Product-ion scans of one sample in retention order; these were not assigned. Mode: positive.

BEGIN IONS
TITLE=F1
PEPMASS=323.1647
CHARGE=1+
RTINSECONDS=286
300.1481 100
318.1587 37
282.1371 21
323.1623 6
274.1698 2
245.1165 1
271.2532 1
END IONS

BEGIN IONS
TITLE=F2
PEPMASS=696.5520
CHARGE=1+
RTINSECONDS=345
210.1851 100
227.2119 29
453.3691 29
435.3577 10
209.2009 7
226.1805 6
417.3458 4
418.3321 4
436.3436 4
228.1947 3
238.2159 2
244.1909 2
521.9023 2
119.0863 2
636.9346 2
504.9930 2
95.0856 2
163.1478 2
581.7206 2
145.0152 2
128.0814 2
455.1428 2
END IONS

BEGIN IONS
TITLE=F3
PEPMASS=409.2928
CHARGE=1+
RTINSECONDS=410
409.2920 100
321.2395 20
87.9770 14
152.9643 10
237.9803 5
195.9702 4
173.9881 3
117.9512 2
157.9683 2
169.1794 2
END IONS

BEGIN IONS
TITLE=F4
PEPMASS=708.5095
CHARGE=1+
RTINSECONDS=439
495.2657 100
607.3907 56
551.3279 53
439.2038 46
663.4531 34
383.1401 26
327.0770 15
497.2733 9
496.2714 8
440.2050 6
665.4614 5
609.3965 4
441.2073 4
621.1414 4
384.1432 3
360.2673 3
191.8094 3
224.0442 3
END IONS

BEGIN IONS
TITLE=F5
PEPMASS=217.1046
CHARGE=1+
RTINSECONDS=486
217.1042 100
151.9398 27
152.9379 26
80.9480 10
133.9296 9
170.9489 8
134.9264 7
175.9557 5
174.9545 3
93.9012 3
135.0661 3
90.9765 2
169.9503 2
175.0972 2
92.8997 2
111.9678 2
84.9596 2
176.0924 1
171.1165 1
149.0824 1
78.9678 1
END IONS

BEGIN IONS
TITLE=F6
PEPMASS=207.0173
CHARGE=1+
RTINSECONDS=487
115.9640 100
133.9745 38
184.0014 13
156.9905 9
165.9910 7
116.9718 7
207.0174 2
165.1136 2
138.9799 1
84.9457 1
142.9752 1
190.0975 1
102.9562 1
END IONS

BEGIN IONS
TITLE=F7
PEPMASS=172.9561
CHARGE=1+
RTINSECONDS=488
150.0141 100
149.9403 90
122.0191 67
90.9032 31
131.9297 28
132.0034 18
99.0032 13
167.9509 9
172.9563 9
145.0352 4
97.0077 3
108.9136 3
104.0085 2
100.1122 2
126.9242 1
128.1431 1
END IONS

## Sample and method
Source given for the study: environmental samples
MS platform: Q Exactive
Method: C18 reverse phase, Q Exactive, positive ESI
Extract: solid phase extraction (PPL), methanol
Material: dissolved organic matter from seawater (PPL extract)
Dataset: Lab ETNP 2017 and 2018
MassIVE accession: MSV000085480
